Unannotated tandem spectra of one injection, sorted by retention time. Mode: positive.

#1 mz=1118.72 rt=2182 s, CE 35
667.95 41
681.26 24
682.85 6
826.48 12
836.16 18
908.41 35
934.58 20
961.42 10
970.70 22
1015.37 30
1057.93 20
1069.82 26
1099.27 100
1100.50 30

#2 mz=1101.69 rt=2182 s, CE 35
339.19 6
485.33 21
486.26 6
504.24 3
607.24 9
647.21 31
665.34 100
745.37 3
891.50 8
892.37 5
970.35 5
988.29 4
1043.41 17
1083.69 28

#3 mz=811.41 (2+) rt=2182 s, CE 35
666.13 13
680.08 50
680.84 11
722.38 8
723.14 8
736.59 100
737.45 19
788.20 22
793.26 7
801.78 6
1065.57 8
1164.57 16
1165.54 11
1221.60 5

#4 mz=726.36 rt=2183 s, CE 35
472.94 18
546.35 22
558.43 53
608.34 96
609.31 100
612.49 34
627.35 19
666.09 27
680.31 21
685.13 38
690.10 44
703.17 19
707.62 50
708.46 43

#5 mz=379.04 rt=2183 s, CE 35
310.03 35
311.06 100

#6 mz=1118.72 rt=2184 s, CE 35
609.62 67
646.15 70
681.55 60
713.26 100
794.32 54
880.87 80
923.93 66
937.60 92
1074.72 83

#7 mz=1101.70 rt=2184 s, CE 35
339.24 7
485.24 21
486.18 7
504.30 4
607.21 10
647.34 31
665.21 100
891.46 8
892.39 7
970.43 6
988.49 6
1043.39 14
1073.61 4
1083.63 31

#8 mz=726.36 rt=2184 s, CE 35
341.23 19
381.32 18
458.18 27
513.23 11
583.70 9
608.36 15
609.33 100
612.48 8
637.32 16
697.83 18
707.07 47
708.45 16
717.31 14
724.21 12

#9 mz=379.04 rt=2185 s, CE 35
309.95 30
310.95 100

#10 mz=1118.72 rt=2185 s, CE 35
339.12 74
427.31 35
530.19 75
632.49 42
892.56 65
900.54 23
971.70 80
1000.10 63
1056.00 100
1100.65 24

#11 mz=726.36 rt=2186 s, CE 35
264.86 15
386.23 12
465.38 20
479.04 22
481.75 17
516.53 15
561.74 22
607.81 51
608.57 15
609.34 100
627.38 23
694.26 23
707.42 11
708.52 10

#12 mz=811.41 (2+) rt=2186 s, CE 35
666.24 15
680.20 60
681.00 9
722.63 13
736.69 100
737.46 27
788.31 20
789.16 7
793.51 13
1066.61 8
1164.58 13
1165.57 14
1221.65 6
1222.73 7

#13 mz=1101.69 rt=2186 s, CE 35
339.19 5
485.23 16
486.26 9
504.44 3
607.21 8
632.21 4
647.33 27
665.26 100
745.30 4
891.53 7
892.48 6
970.49 4
1043.44 16
1083.62 30

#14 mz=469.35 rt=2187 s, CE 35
216.81 28
258.39 90
340.69 64
407.11 31
408.22 58
408.86 50
412.81 44
420.59 35
425.17 82
426.29 46
428.25 37
433.32 100
437.80 37
442.43 43

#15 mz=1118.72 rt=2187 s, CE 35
470.55 74
680.98 100
694.10 30
1004.64 49
1005.53 33

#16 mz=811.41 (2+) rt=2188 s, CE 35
666.14 13
680.15 52
680.90 10
722.74 13
736.65 100
737.47 26
788.17 17
788.96 8
793.61 11
801.74 5
1066.42 5
1164.54 12
1165.59 14
1222.57 6

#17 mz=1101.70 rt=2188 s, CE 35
339.22 5
485.31 17
486.37 6
504.22 4
598.29 4
607.35 8
647.31 27
665.22 100
745.41 4
891.40 5
892.35 7
970.27 4
1043.42 20
1083.59 32

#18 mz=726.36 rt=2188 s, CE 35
486.35 24
513.44 13
542.41 11
562.04 11
608.44 29
609.26 100
612.33 15
614.57 12
616.59 11
627.41 11
667.23 38
675.22 11
694.08 21
707.89 66

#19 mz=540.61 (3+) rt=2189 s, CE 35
212.30 74
249.14 54
283.31 85
308.25 48
337.44 48
341.24 47
361.50 59
443.36 60
482.91 80
521.97 44
523.02 95
736.49 100
758.54 45
1136.54 56

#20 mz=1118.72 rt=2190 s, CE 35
438.66 53
485.32 36
486.17 12
664.28 58
666.47 100
667.31 41
795.12 50
910.60 53
1100.69 66

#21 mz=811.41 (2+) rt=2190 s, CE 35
666.08 14
680.10 51
680.95 9
722.31 8
723.17 11
736.57 100
737.51 18
787.92 10
788.61 14
793.68 6
1065.47 7
1164.61 16
1165.63 11
1221.57 6

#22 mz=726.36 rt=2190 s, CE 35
333.24 17
448.67 27
575.48 45
579.34 24
608.11 71
609.33 100
627.54 32
668.39 19
679.80 29
701.44 26
702.62 20
707.45 24
708.93 18
713.90 51

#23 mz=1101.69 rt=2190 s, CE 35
339.25 6
485.29 17
486.28 7
504.31 4
514.26 5
607.29 12
647.32 27
665.24 100
891.40 6
892.34 6
970.61 4
988.37 4
1043.56 17
1083.70 37

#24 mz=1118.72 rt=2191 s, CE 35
663.42 80
664.48 52
878.41 43
901.32 65
1046.30 100
1058.35 46
1100.62 45

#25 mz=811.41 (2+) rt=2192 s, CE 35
666.11 12
680.08 48
680.95 10
722.34 8
723.10 10
727.82 5
736.58 100
737.41 16
788.11 18
1065.52 8
1164.55 18
1165.62 11
1221.58 8
1222.61 6

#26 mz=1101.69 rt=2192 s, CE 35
339.21 6
485.35 18
486.26 7
504.31 5
607.23 8
647.32 30
665.38 100
891.44 8
892.47 4
970.46 6
988.55 5
1043.43 21
1073.67 4
1083.57 30

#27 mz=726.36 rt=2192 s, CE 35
220.13 29
392.13 18
474.30 17
503.25 17
609.33 76
612.43 17
614.57 24
627.53 47
654.82 65
658.57 22
685.45 38
699.38 34
707.13 100
708.13 28

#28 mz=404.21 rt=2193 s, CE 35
132.50 21
144.25 14
221.11 27
237.07 14
309.68 73
336.29 39
341.45 20
358.02 56
360.31 50
362.70 16
374.36 27
375.42 77
376.35 47
386.60 100

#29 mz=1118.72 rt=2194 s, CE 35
372.26 64
644.45 34
666.47 43
682.61 28
887.67 84
908.42 91
918.39 100
919.80 53
961.04 12
1075.41 47

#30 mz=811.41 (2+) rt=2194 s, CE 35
666.12 10
679.83 25
680.50 27
722.63 12
736.63 100
737.49 11
788.12 17
793.13 5
801.66 4
1065.53 6
1164.50 16
1165.53 10
1221.66 6
1222.63 4

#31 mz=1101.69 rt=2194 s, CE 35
339.19 5
485.29 24
486.34 7
504.36 4
514.17 5
607.24 9
647.29 31
665.26 100
745.43 4
891.45 10
892.50 4
988.45 4
1043.31 19
1083.59 29

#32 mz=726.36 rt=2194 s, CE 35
319.16 24
360.80 24
403.19 34
474.25 21
501.40 20
577.71 26
585.50 21
608.08 50
609.35 99
612.35 100
651.14 42
680.37 38
703.25 22
708.04 70

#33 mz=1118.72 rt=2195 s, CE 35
694.91 55
1045.65 34
1058.94 100
1100.04 35
1101.00 20

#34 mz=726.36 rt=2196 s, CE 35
252.21 8
351.09 8
467.86 8
501.34 10
547.97 9
578.46 19
595.50 22
608.37 46
609.31 100
613.46 10
632.97 8
639.24 9
707.53 20
708.39 11

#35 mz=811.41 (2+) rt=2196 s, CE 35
666.48 11
680.14 51
681.03 10
722.67 10
736.68 100
737.52 20
787.87 5
788.57 18
793.33 5
1066.46 6
1164.47 13
1165.75 16
1221.61 5
1222.57 6

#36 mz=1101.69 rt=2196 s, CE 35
339.20 3
485.29 21
486.20 8
504.17 5
607.28 10
647.27 32
665.31 100
745.38 5
891.31 6
892.44 7
970.36 7
988.41 5
1043.48 18
1083.59 25

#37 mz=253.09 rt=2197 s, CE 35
77.28 2
95.16 3
123.15 4
128.93 6
141.16 2
151.16 100
152.19 12
155.23 3
191.05 3
197.07 7
225.19 2
237.58 9
238.23 6
239.12 7

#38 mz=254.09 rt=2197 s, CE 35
103.01 6
103.94 8
129.11 9
130.23 5
151.07 96
152.10 100
168.07 9
170.18 5
183.18 5
197.96 14
226.10 11
238.13 9
239.11 24
240.17 7

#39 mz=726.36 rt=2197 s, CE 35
457.85 37
474.25 22
540.44 25
554.54 24
588.66 34
608.62 64
609.30 100
614.52 26
627.44 66
628.31 18
637.33 12
707.44 32
708.34 35
709.80 14

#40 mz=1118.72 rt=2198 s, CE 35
485.48 37
498.32 34
682.27 17
1057.96 29
1084.02 23
1100.42 100

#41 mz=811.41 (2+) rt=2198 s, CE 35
666.13 14
680.15 52
681.00 12
723.18 10
736.70 100
737.55 20
788.19 17
789.00 5
793.19 7
1065.57 7
1164.52 12
1165.59 13
1221.59 6
1222.65 7

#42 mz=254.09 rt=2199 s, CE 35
129.12 21
130.10 9
151.05 71
152.14 100
153.03 10
154.07 5
155.28 6
170.25 15
186.21 4
219.33 6
226.36 16
239.06 21
240.20 8
252.01 4

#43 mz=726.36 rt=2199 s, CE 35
388.26 14
401.13 8
465.51 14
490.08 17
545.72 19
563.10 12
608.95 100
609.55 42
614.44 8
627.56 8
681.38 26
685.57 35
707.50 22
708.58 14

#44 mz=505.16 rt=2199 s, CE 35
233.16 4
242.94 4
253.15 100
282.86 3
329.96 4
337.12 3
338.88 3
364.39 6
385.27 3
419.83 11
438.04 7
463.31 3
487.46 8
488.41 12

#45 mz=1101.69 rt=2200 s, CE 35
485.29 20
486.32 9
504.37 5
536.29 4
607.26 9
647.32 31
665.31 100
745.40 4
891.49 7
892.33 5
970.44 7
988.43 5
1043.38 20
1083.69 36

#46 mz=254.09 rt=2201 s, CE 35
103.13 4
118.90 4
129.12 12
130.08 8
151.14 94
152.19 100
157.36 4
166.19 3
187.13 3
197.97 7
207.63 4
219.36 4
226.36 26
239.18 19

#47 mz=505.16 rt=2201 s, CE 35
224.07 6
253.19 100
291.41 6
339.60 6
343.34 11
393.70 18
407.29 5
456.29 12
462.44 13
469.35 7
486.23 5
487.04 21
487.83 7
488.52 10

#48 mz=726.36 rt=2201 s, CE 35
241.54 14
307.37 11
423.95 17
456.47 11
526.84 10
593.45 7
608.60 25
609.35 100
612.49 11
628.33 11
703.26 8
707.16 32
709.14 9
710.78 13

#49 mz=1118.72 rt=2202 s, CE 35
661.30 87
737.33 47
774.95 51
795.59 53
912.44 16
962.85 85
1004.19 57
1008.85 29
1059.98 29
1082.42 100

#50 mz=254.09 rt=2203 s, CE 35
103.22 3
104.22 4
129.21 6
130.17 8
151.05 66
152.15 100
153.10 3
168.36 5
170.09 3
197.98 7
219.18 4
226.20 12
238.04 4
239.10 12

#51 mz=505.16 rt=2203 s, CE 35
253.19 100
268.07 3
311.55 3
333.26 2
391.50 2
407.41 2
411.19 3
437.96 4
457.84 2
476.20 2
485.19 2
486.34 12
487.19 10

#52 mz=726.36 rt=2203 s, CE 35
351.17 22
354.11 16
472.13 29
473.14 14
473.76 37
502.17 13
514.37 12
517.86 16
608.59 80
609.44 100
631.33 25
643.05 21
652.48 18
708.40 30

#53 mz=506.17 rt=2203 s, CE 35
177.10 5
250.92 6
253.22 100
254.26 74
275.34 6
323.45 4
341.97 9
413.32 9
438.01 8
474.06 7
482.06 15
487.59 12
488.37 15
489.89 9

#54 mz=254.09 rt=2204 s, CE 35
129.32 7
130.13 14
151.04 100
152.16 91
153.09 7
168.22 6
180.30 5
186.07 4
197.28 5
198.26 8
226.12 7
238.90 27
240.16 7
254.04 9

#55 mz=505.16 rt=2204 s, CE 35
186.16 14
201.05 8
253.20 100
295.31 12
305.36 13
367.34 9
417.79 27
430.80 10
438.11 9
447.24 24
459.34 11
462.49 30
487.20 26
505.26 28

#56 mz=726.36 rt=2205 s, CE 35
470.30 13
473.53 19
525.39 14
559.66 11
608.71 37
609.35 100
612.40 31
627.49 14
635.90 12
648.47 11
680.23 11
694.46 21
707.39 42
708.39 14

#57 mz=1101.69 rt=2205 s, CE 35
339.21 6
485.32 21
486.32 7
504.35 4
607.24 11
647.39 35
665.26 100
833.70 4
891.45 4
892.47 5
970.53 5
988.44 4
1043.46 17
1083.53 32

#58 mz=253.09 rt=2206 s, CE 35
107.04 5
109.19 7
129.03 12
151.10 100
151.99 8
165.01 8
171.17 4
179.01 7
181.09 8
197.10 5
225.10 15
226.03 6
238.18 30
239.33 9

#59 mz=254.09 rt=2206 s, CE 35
129.15 9
130.07 9
151.18 100
152.16 84
166.97 5
168.11 4
171.30 3
186.26 5
197.95 9
212.35 4
226.19 16
236.94 4
239.11 19
240.12 17

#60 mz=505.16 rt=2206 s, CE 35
253.23 100
274.94 3
311.08 2
360.39 3
373.38 2
455.71 4
460.50 4
463.06 4
475.39 6
477.01 5
486.82 3
487.56 7
496.34 4
505.27 2

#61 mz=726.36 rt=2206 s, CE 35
275.34 14
381.62 5
415.17 7
457.20 5
485.22 10
502.43 4
541.54 7
542.51 5
569.31 6
608.36 9
609.40 100
613.76 6
691.97 15
707.18 6

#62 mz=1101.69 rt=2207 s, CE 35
339.21 5
391.20 4
485.31 18
486.29 7
504.46 6
607.23 8
647.25 29
665.37 100
745.27 6
891.37 7
892.35 7
970.52 8
1043.51 17
1083.70 32

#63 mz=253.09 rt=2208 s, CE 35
94.99 4
129.36 3
151.19 100
152.13 6
167.06 3
183.22 4
185.27 10
197.12 6
198.05 3
206.88 5
225.33 6
226.21 2
238.35 12
239.14 3

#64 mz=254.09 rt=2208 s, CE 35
104.38 7
128.96 7
130.05 9
151.10 100
152.14 93
153.04 12
167.36 6
176.02 8
186.07 21
197.13 7
198.28 22
226.23 32
237.42 5
239.18 36

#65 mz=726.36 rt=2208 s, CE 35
319.45 13
371.36 13
394.04 16
413.36 14
455.22 12
608.73 41
609.41 100
627.55 17
652.20 22
667.52 22
680.01 12
685.34 17
707.11 31
708.14 19

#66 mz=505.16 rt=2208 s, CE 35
171.17 20
237.21 20
253.16 100
267.41 19
281.23 18
303.14 20
339.25 32
362.79 60
408.95 56
449.88 21
469.05 41
473.21 34
486.38 51
487.39 65

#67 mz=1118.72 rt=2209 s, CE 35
372.32 28
650.39 47
666.37 15
681.59 77
751.33 13
822.99 72
862.41 100
907.80 18
909.04 55
956.70 42
1076.32 60
1099.47 77
1100.28 89

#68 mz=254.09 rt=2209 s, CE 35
129.16 11
130.24 16
151.17 98
152.16 100
153.14 12
168.00 5
169.15 6
198.27 7
212.24 21
219.34 13
226.15 13
238.30 6
239.24 17
254.14 6

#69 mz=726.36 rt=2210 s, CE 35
251.29 10
472.30 17
485.39 12
527.69 13
562.44 17
564.24 14
587.53 21
608.29 34
609.29 100
627.69 16
680.32 22
707.37 41
708.32 20
709.00 9

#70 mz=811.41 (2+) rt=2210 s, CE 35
666.14 12
680.11 50
680.99 9
722.71 12
736.60 100
737.46 15
788.04 16
788.82 5
793.31 6
1065.50 6
1164.54 16
1165.58 10
1221.55 7
1222.57 5

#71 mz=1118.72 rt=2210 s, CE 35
559.11 100
895.53 98
986.54 37
1005.30 64
1020.62 83
1057.09 28

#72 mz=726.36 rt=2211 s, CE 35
449.35 14
473.88 6
573.54 9
578.18 11
585.65 6
588.71 14
608.34 29
609.38 100
611.53 7
612.43 6
627.55 32
685.11 6
690.20 12
707.21 13

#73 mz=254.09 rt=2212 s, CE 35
129.31 11
130.23 8
151.12 100
152.09 90
154.57 7
184.26 6
186.33 7
198.09 14
219.32 13
225.24 5
226.23 9
237.22 11
239.13 20
240.44 8

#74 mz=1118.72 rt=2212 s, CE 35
378.19 38
748.26 21
862.19 100
992.37 39
1005.45 40
1083.60 54

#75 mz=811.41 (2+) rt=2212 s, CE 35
665.90 8
666.51 15
679.77 18
680.47 43
722.64 14
736.66 100
737.47 27
788.28 19
793.25 5
801.75 7
1065.50 7
1066.52 7
1164.52 10
1165.58 16

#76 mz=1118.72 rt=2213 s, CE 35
604.46 34
669.23 33
699.59 27
718.45 25
741.96 49
778.72 35
820.59 40
876.44 100

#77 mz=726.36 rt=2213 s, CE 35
307.80 8
351.09 6
514.25 5
546.15 9
608.48 35
609.35 100
622.68 7
627.26 10
628.39 5
679.85 10
706.28 8
707.27 9
708.29 26
709.21 7

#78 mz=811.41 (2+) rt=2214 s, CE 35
665.81 10
666.56 12
679.82 38
680.50 55
722.71 20
736.37 100
737.03 91
787.79 14
788.59 22
793.21 9
1065.45 13
1164.48 26
1165.55 20
1221.58 9

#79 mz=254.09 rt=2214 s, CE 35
129.17 11
130.01 11
134.97 8
151.13 100
152.04 93
153.16 11
180.21 7
186.31 11
193.19 7
198.17 15
219.37 19
237.36 15
239.13 41
240.18 8

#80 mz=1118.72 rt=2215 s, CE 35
558.52 16
666.30 62
678.85 43
1060.51 100
1061.58 33

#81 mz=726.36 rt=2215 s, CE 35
420.14 12
425.03 19
476.21 11
483.42 9
487.19 22
542.70 11
568.08 13
608.64 88
609.50 100
613.36 12
658.92 9
682.45 29
707.50 25
708.42 25

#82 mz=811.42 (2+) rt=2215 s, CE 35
666.15 12
680.14 45
680.89 16
722.74 14
728.50 6
736.69 100
737.52 29
787.99 7
788.59 13
793.62 10
1066.58 8
1164.71 12
1165.68 17
1222.56 6

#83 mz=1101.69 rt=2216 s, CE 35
339.32 5
485.33 16
486.35 8
504.31 3
514.30 3
607.38 10
632.19 3
647.22 25
665.27 100
891.53 6
892.44 5
970.44 3
1043.52 20
1083.64 25

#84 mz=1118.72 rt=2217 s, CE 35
795.51 100
1031.66 61
1077.79 98
1100.57 37

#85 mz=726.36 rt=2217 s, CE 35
237.94 17
268.10 12
332.17 7
474.05 8
587.80 8
599.64 25
608.31 22
609.27 100
614.39 8
640.40 8
651.81 21
658.82 22
688.88 8
707.60 23

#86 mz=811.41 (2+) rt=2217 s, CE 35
666.11 12
680.10 50
680.86 8
722.65 11
736.63 100
737.55 21
788.25 14
788.98 6
793.09 6
1065.46 6
1164.56 12
1165.56 9
1221.61 7
1222.63 6

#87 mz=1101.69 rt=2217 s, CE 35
339.17 5
485.26 16
486.28 7
504.48 3
607.28 8
647.37 30
665.33 100
891.40 7
892.43 4
970.51 6
988.42 5
1043.39 16
1083.13 4
1083.74 27

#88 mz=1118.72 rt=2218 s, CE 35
486.12 37
604.91 29
682.51 20
768.19 27
877.93 44
1060.65 15
1092.74 100
1101.94 23

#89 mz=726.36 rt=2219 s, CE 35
353.46 7
396.49 15
413.28 8
469.50 12
527.28 12
586.52 7
595.35 14
608.41 18
609.33 100
628.56 11
639.18 22
672.59 9
695.17 17
707.88 13

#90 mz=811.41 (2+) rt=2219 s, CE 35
666.13 16
679.83 26
680.56 37
722.63 12
736.61 100
737.47 19
787.79 8
788.61 13
793.18 7
794.17 5
1065.49 5
1164.56 16
1165.60 13
1221.62 6

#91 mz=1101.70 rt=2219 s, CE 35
339.15 5
372.29 4
391.25 4
485.30 19
486.24 8
504.38 6
607.39 13
647.27 30
665.29 100
891.34 5
892.44 6
970.44 7
1043.42 23
1083.63 30

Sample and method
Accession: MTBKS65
